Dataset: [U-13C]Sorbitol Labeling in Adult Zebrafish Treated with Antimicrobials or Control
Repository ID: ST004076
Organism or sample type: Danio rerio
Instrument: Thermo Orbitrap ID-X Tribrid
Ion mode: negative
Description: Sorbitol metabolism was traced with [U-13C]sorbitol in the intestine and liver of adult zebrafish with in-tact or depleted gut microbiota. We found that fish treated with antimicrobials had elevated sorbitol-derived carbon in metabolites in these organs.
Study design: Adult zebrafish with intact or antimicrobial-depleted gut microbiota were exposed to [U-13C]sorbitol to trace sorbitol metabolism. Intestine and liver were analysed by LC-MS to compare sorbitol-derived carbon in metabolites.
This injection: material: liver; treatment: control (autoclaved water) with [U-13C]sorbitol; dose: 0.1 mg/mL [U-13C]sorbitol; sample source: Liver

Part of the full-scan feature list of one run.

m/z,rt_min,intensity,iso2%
118.993,0.09,1.5e5,-
156.991,0.09,1.3e5,-
135.945,0.10,1.9e5,36
141.017,0.11,8.2e5,-
112.986,0.11,6.8e5,-
162.983,0.11,3.6e5,-
118.993,0.11,1.5e5,-
134.895,0.12,1.4e5,-
116.929,0.12,1.1e5,-
119.035,0.14,7.1e5,-
112.986,0.19,6.4e5,-
112.986,0.28,4.5e5,-
119.035,0.31,7.4e5,-
119.035,0.37,7.7e5,-
141.017,0.37,6.6e5,-
112.986,0.37,4.2e5,-
146.966,0.37,3.7e5,-
112.986,0.41,4.1e5,-
119.035,0.42,7.8e5,-
146.966,0.48,3.9e5,-
141.017,0.52,6.5e5,-
146.966,0.53,3.9e5,-
112.986,0.54,3.9e5,-
112.986,0.56,3.6e5,-
146.966,0.58,3.7e5,-
112.986,0.65,3.7e5,-
119.035,0.71,7.9e5,-
112.986,0.77,3.6e5,-
119.035,0.79,8.0e5,-
119.035,0.95,8.1e5,1
119.035,1.06,7.9e5,-
146.966,1.09,3.6e5,-
112.986,1.15,3.8e5,-
155.002,1.15,2.5e5,-
182.989,1.16,1.1e5,-
119.035,1.17,9.6e5,-
509.331,1.18,8.1e5,3
141.017,1.19,5.4e5,-
473.283,1.19,2.3e5,3
865.502,1.19,1.5e5,14
325.185,1.21,2.7e5,2
339.200,1.21,1.4e5,2
265.148,1.21,1.4e5,2
311.169,1.22,2.2e5,2
321.174,1.23,2.6e5,1
119.035,1.26,2.0e6,-
331.264,1.26,1.2e5,-
327.233,1.27,1.1e7,1
329.249,1.27,1.6e6,1
281.249,1.27,7.6e6,1
301.218,1.27,2.2e6,1
119.035,1.27,1.9e6,-
283.264,1.27,1.6e6,1
303.233,1.27,3.8e5,1
307.264,1.27,2.3e5,2
279.233,1.28,4.0e6,1
305.249,1.28,2.0e5,-
255.233,1.29,4.6e6,1
239.129,1.30,9.6e5,-
253.217,1.30,1.9e5,14
227.202,1.33,1.6e5,-
213.186,1.33,1.1e5,-
864.576,1.35,5.0e5,-
762.508,1.35,3.9e5,27
790.539,1.35,3.6e5,11
818.592,1.35,3.2e5,10
834.529,1.35,2.5e5,18
816.576,1.35,1.5e5,-
788.524,1.35,1.3e5,-
309.171,1.36,5.7e5,1
199.170,1.36,2.6e5,-
293.176,1.37,6.6e6,1
236.105,1.37,1.8e5,-
883.534,1.38,3.2e5,-
885.549,1.38,2.2e5,17
881.518,1.38,1.7e5,-
185.155,1.38,1.4e5,-
171.139,1.41,4.6e5,-
157.124,1.45,3.0e6,-
515.305,1.45,5.3e5,3
143.108,1.48,3.7e5,-
580.362,1.50,3.0e5,-
578.346,1.50,2.5e5,-
582.377,1.50,2.0e5,6
626.346,1.50,1.4e5,-
531.300,1.50,1.1e7,3
119.035,1.50,2.1e6,-
554.346,1.50,1.8e6,3
171.103,1.50,7.2e5,-
241.144,1.50,2.6e5,-
514.284,1.50,2.3e5,4
173.118,1.50,2.2e5,-
480.310,1.50,1.9e5,3
452.278,1.50,1.4e5,-
177.092,1.50,1.1e5,-
227.129,1.51,3.2e5,-
129.056,1.51,3.0e5,-
157.087,1.51,2.6e5,-
159.103,1.51,1.2e5,-
187.098,1.52,4.4e5,-
141.017,1.53,8.3e5,-
217.003,1.57,1.3e5,-
155.002,1.60,1.7e5,2
112.986,1.61,2.2e5,-
119.035,1.63,8.4e5,-
112.986,1.70,2.0e5,-
119.035,1.77,9.5e5,-
119.035,1.84,9.7e5,-
554.347,1.89,1.7e5,-
94.981,1.96,1.6e5,-
141.017,1.98,9.0e5,-
155.002,1.98,7.7e5,1
112.986,1.98,1.7e5,-
116.929,2.03,3.0e5,-
119.035,2.08,1.2e6,-
790.539,2.08,2.0e5,10
116.929,2.09,3.4e5,-
762.508,2.11,2.4e5,-
116.929,2.14,3.7e5,-
141.017,2.15,6.8e5,-
182.989,2.15,1.6e5,-
112.986,2.17,2.7e5,-
155.002,2.20,6.8e5,-
255.233,2.21,2.1e5,-
172.992,2.21,1.6e5,-
724.486,2.27,4.1e5,-
737.494,2.27,2.0e5,-
723.479,2.27,1.9e5,-
883.533,2.29,1.5e6,-
112.986,2.29,1.3e6,-
885.548,2.29,1.2e6,16
515.305,2.29,1.1e6,3
881.518,2.29,7.3e5,-
834.529,2.29,6.8e5,17
855.503,2.29,2.6e5,-
806.498,2.29,2.6e5,25
857.518,2.29,2.6e5,-
859.533,2.29,1.8e5,-
193.108,2.29,1.5e5,-
909.549,2.29,1.4e5,-
879.502,2.29,1.2e5,-
311.169,2.29,1.2e5,-
531.300,2.29,7.3e7,4
119.035,2.29,2.2e6,3
529.284,2.29,5.7e5,80
185.009,2.29,1.9e5,-
220.065,2.29,1.6e5,-
129.056,2.30,2.6e6,-
498.289,2.30,5.3e5,6
114.936,2.30,4.5e5,-
233.030,2.30,2.6e5,-
517.284,2.30,1.7e5,-
171.012,2.30,1.4e5,-
173.424,2.30,1.4e5,-
116.934,2.30,1.4e5,-
480.310,2.31,6.0e5,-
242.049,2.31,4.5e5,-
180.033,2.31,3.1e5,-
580.362,2.31,2.2e5,-
524.278,2.31,1.9e5,-
532.322,2.31,1.9e5,-
123.902,2.31,1.6e5,-
478.294,2.31,1.6e5,-
599.320,2.31,1.5e5,-
139.007,2.31,1.4e5,-
547.294,2.31,1.4e5,-
145.087,2.31,1.2e5,-
147.946,2.31,1.2e5,-
241.012,2.31,1.1e5,-
554.346,2.31,1.6e6,4
129.019,2.31,5.6e5,-
205.035,2.31,4.5e5,-
452.278,2.31,4.5e5,-
248.080,2.31,2.8e5,-
578.346,2.31,1.7e5,-
582.377,2.31,1.5e5,-
131.071,2.31,1.4e5,-
187.098,2.32,1.1e6,-
143.071,2.32,1.6e5,-
114.936,2.32,1.3e5,-
177.040,2.32,1.1e5,-
119.035,2.33,1.7e6,-
356.104,2.33,1.5e5,3
180.034,2.37,1.6e5,-
112.986,2.38,3.1e5,-
115.040,2.38,1.2e5,-
155.002,2.41,2.2e5,-
85.030,2.45,1.4e5,-
129.019,2.47,8.8e5,-
112.986,2.47,3.2e5,-
85.030,2.47,1.4e5,-
119.035,2.48,7.8e5,-
141.017,2.49,6.1e5,-
112.986,2.50,3.3e5,-
85.030,2.50,1.2e5,-
117.056,2.54,1.4e5,-
129.020,2.58,2.0e5,-
112.986,2.62,3.1e5,-
124.992,2.62,1.8e5,2
111.020,2.64,3.2e5,-
117.056,2.65,2.6e5,-
112.986,2.66,3.0e5,-
119.035,2.69,7.2e5,-
121.030,2.69,5.4e5,-
112.986,2.69,2.9e5,-
121.030,2.71,5.8e5,-
115.004,2.72,2.4e5,-
117.056,2.74,3.3e5,-
115.004,2.76,3.3e5,-
119.035,2.78,7.2e5,-
112.986,2.78,3.0e5,-
117.056,2.78,2.7e5,-
115.004,2.79,3.0e5,-
117.056,2.80,2.5e5,-
112.986,2.82,3.0e5,-
112.986,2.84,3.1e5,-
119.035,2.86,7.6e5,-
119.035,2.91,7.5e5,-
119.035,2.95,7.7e5,-
112.986,2.97,3.1e5,-
119.035,2.99,7.7e5,-
119.035,3.08,7.5e5,-
112.986,3.08,2.9e5,-
112.986,3.10,3.1e5,-
145.014,3.24,7.0e5,-
112.986,3.24,2.9e5,-
103.040,3.26,3.2e5,-
145.014,3.29,7.3e5,-
326.111,3.31,2.1e5,1
103.040,3.34,4.6e5,-
134.047,3.35,3.2e5,-
119.035,3.37,6.8e5,-
112.986,3.37,2.9e5,-
112.986,3.39,2.8e5,-
103.040,3.42,8.1e5,-
115.040,3.42,2.3e5,-
112.986,3.43,3.0e5,-
103.040,3.45,1.1e6,-
115.040,3.45,2.7e5,-
103.040,3.49,1.4e6,-
103.040,3.54,1.4e6,-
119.035,3.57,6.6e5,-
112.986,3.64,3.0e5,-
155.002,3.64,2.0e5,-
112.986,3.66,3.2e5,-
119.035,3.76,7.4e5,-
112.986,3.78,3.0e5,-
141.017,3.84,5.7e5,-
119.035,3.85,7.3e5,-
135.031,3.87,3.1e5,-
112.986,3.91,3.0e5,-
112.986,3.93,3.1e5,-
101.025,3.95,1.8e5,-
101.024,3.97,3.2e5,-
119.035,3.99,7.4e5,-
112.986,3.99,3.0e5,-
101.024,4.06,8.8e5,-
101.025,4.09,9.5e5,-
94.981,4.09,1.1e5,-
119.035,4.10,6.8e5,-
101.025,4.11,9.0e5,-
226.997,4.15,1.7e5,-
101.025,4.17,6.1e5,-
155.002,4.18,1.9e5,-
112.986,4.20,3.0e5,-
119.035,4.22,7.8e5,-
103.040,4.23,1.3e5,-
119.035,4.25,7.5e5,-
146.966,4.26,3.4e5,-
155.002,4.30,1.8e5,-
119.035,4.31,7.2e5,-
146.966,4.33,4.2e5,-
254.016,4.34,7.7e5,-
236.005,4.34,1.8e5,-
146.966,4.35,4.4e5,-
103.040,4.41,8.3e5,-
112.986,4.42,2.6e5,-
103.040,4.44,1.6e6,-
119.035,4.44,6.5e5,-
103.040,4.51,2.3e6,-
103.040,4.53,2.2e6,-
112.986,4.54,2.5e5,-
166.018,4.54,1.7e5,2
119.035,4.57,5.9e5,-
112.986,4.61,2.9e5,-
103.040,4.63,9.8e5,-
218.104,4.64,1.3e5,-
119.035,4.66,6.5e5,-
151.026,4.66,2.0e5,-
89.025,4.68,3.0e5,-
176.093,4.70,1.1e6,-
89.025,4.70,6.5e5,-
112.986,4.70,2.6e5,-
103.040,4.73,2.7e5,-
89.025,4.76,2.8e6,-
89.025,4.78,4.0e6,-
267.074,4.83,6.1e5,-
112.986,4.84,2.1e5,-
90.028,4.84,1.9e5,1
119.035,4.86,2.9e5,-
89.025,4.87,5.1e6,-
89.025,4.90,4.8e6,-
89.025,4.92,4.4e6,-
112.986,4.94,2.4e5,-
130.088,4.95,7.9e5,-
89.025,4.98,2.7e6,-
112.986,4.99,2.6e5,-
89.025,5.00,3.0e6,-
145.015,5.02,1.7e5,-
130.088,5.04,2.6e6,-
89.025,5.04,1.2e6,-
119.035,5.04,4.4e5,-
141.018,5.04,4.3e5,-
254.017,5.04,1.4e5,-
89.025,5.05,9.9e5,-
164.072,5.05,4.8e5,-
130.088,5.09,3.1e6,-
254.016,5.09,1.7e5,-
141.017,5.14,5.1e5,-
89.025,5.15,3.2e5,-
112.986,5.16,3.1e5,-
89.025,5.17,3.5e5,-
130.088,5.18,1.3e6,-
119.035,5.18,7.2e5,-
119.035,5.23,7.7e5,-
119.035,5.25,8.2e5,-
199.038,5.25,3.1e5,1
112.986,5.30,3.1e5,-
149.046,5.31,1.6e5,1
146.966,5.34,2.4e5,-
130.088,5.35,1.5e6,-
112.986,5.35,3.0e5,-
89.025,5.37,1.6e5,-
171.067,5.39,9.5e5,-
130.088,5.40,1.6e6,-
124.992,5.44,2.3e6,-
130.088,5.45,1.2e6,-
112.986,5.46,2.9e5,-
124.992,5.49,2.3e6,4
119.035,5.50,5.8e5,-
128.036,5.50,3.2e5,-
112.986,5.51,3.0e5,-
89.025,5.52,1.2e5,-
155.002,5.53,2.0e5,-
89.025,5.54,1.3e5,-
130.088,5.55,3.4e5,-
128.036,5.55,2.5e5,-
89.024,5.62,1.5e5,-
112.986,5.69,3.2e5,-
124.992,5.69,1.4e5,-
89.024,5.70,1.4e5,-
112.986,5.71,3.4e5,-
189.041,5.72,2.9e5,-
119.035,5.73,7.4e5,-
112.986,5.73,3.4e5,-
119.035,5.75,7.6e5,6
89.025,5.78,1.2e5,-
112.986,5.79,3.5e5,-
112.986,5.83,3.5e5,-
119.035,5.86,7.5e5,-
155.002,5.89,2.4e5,-
89.025,5.89,1.2e5,-
112.986,5.93,3.6e5,-
148.044,5.93,1.7e5,2
203.083,5.94,2.8e5,-
89.024,5.96,1.2e5,-
146.966,5.98,2.0e5,-
119.035,6.02,7.6e5,-
119.035,6.04,7.5e5,-
89.025,6.04,1.1e5,-
89.024,6.09,1.3e5,1
112.986,6.10,3.5e5,-
114.056,6.16,6.2e5,-
80.917,6.20,1.2e5,-
119.035,6.23,6.6e5,-
78.919,6.24,1.3e5,-
116.072,6.27,1.4e6,-
80.917,6.27,1.3e5,-
155.002,6.28,1.5e5,-
80.917,6.29,1.3e5,-
116.072,6.36,6.5e5,-
119.035,6.37,7.3e5,1
119.035,6.47,7.8e5,-
112.986,6.48,3.6e5,-
89.024,6.50,1.1e5,-
112.986,6.54,3.6e5,-
89.024,6.54,1.2e5,-
119.035,6.56,7.8e5,-
112.986,6.62,3.6e5,-
165.034,6.71,1.2e6,3
165.034,6.73,1.3e6,3
112.986,6.73,3.5e5,-
222.135,6.77,2.0e5,1
112.986,6.82,3.2e5,-
221.067,6.84,6.5e5,-
155.002,6.84,2.0e5,-
112.986,6.85,3.4e5,-
119.035,6.90,7.4e5,-
112.986,6.90,3.3e5,-
112.986,6.92,3.6e5,-
